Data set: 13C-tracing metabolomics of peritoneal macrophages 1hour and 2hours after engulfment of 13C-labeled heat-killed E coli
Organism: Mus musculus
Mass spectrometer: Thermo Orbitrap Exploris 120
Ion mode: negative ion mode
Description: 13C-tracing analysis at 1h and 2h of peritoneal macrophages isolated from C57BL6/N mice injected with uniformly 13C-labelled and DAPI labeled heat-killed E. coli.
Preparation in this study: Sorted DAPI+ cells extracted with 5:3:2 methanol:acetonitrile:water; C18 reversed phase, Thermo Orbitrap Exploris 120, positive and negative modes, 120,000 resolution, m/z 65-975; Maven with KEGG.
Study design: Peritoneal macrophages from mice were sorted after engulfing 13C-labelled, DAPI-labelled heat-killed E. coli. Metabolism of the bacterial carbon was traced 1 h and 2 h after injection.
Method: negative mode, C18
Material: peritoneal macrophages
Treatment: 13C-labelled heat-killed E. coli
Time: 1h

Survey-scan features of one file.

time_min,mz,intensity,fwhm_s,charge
0.61,268.960,5.3e5,2,-
0.61,184.960,4.6e5,2,-
0.61,246.960,4.4e5,3,-
0.61,273.998,3.8e5,2,-
0.61,446.964,3.4e5,3,-
0.61,254.926,3.4e5,2,-
0.61,252.047,3.3e5,1,-
0.61,534.023,3.2e5,1,-
0.61,520.007,3.0e5,2,-
0.61,364.060,2.8e5,2,-
0.61,350.045,2.7e5,2,-
0.61,130.051,2.5e5,1,-
0.61,200.973,2.4e5,2,-
0.61,514.951,2.4e5,2,-
0.61,336.930,2.4e5,2,-
0.61,173.104,2.3e5,8,-
0.61,446.063,2.3e5,2,-
0.61,354.911,1.9e5,2,-
0.61,504.902,1.8e5,2,-
0.61,610.988,1.8e5,2,-
0.61,432.047,1.8e5,2,-
0.61,241.094,1.7e5,1,-
0.61,418.932,1.7e5,3,-
0.61,377.085,1.5e5,1,-
0.62,181.072,9.4e5,1,-
0.62,344.979,9.4e5,3,-
0.62,268.942,9.1e5,2,-
0.62,198.976,7.9e5,3,-
0.62,260.976,7.2e5,3,-
0.62,262.976,7.2e5,7,-
0.62,252.947,6.1e5,2,-
0.62,364.961,6.0e5,3,-
0.62,350.945,5.7e5,3,-
0.62,319.095,4.0e5,1,-
0.62,336.948,3.9e5,2,-
0.62,217.030,3.7e5,1,-
0.62,259.130,3.6e5,1,-
0.62,432.948,3.5e5,3,-
0.62,514.969,3.3e5,2,-
0.62,382.550,3.2e5,2,-
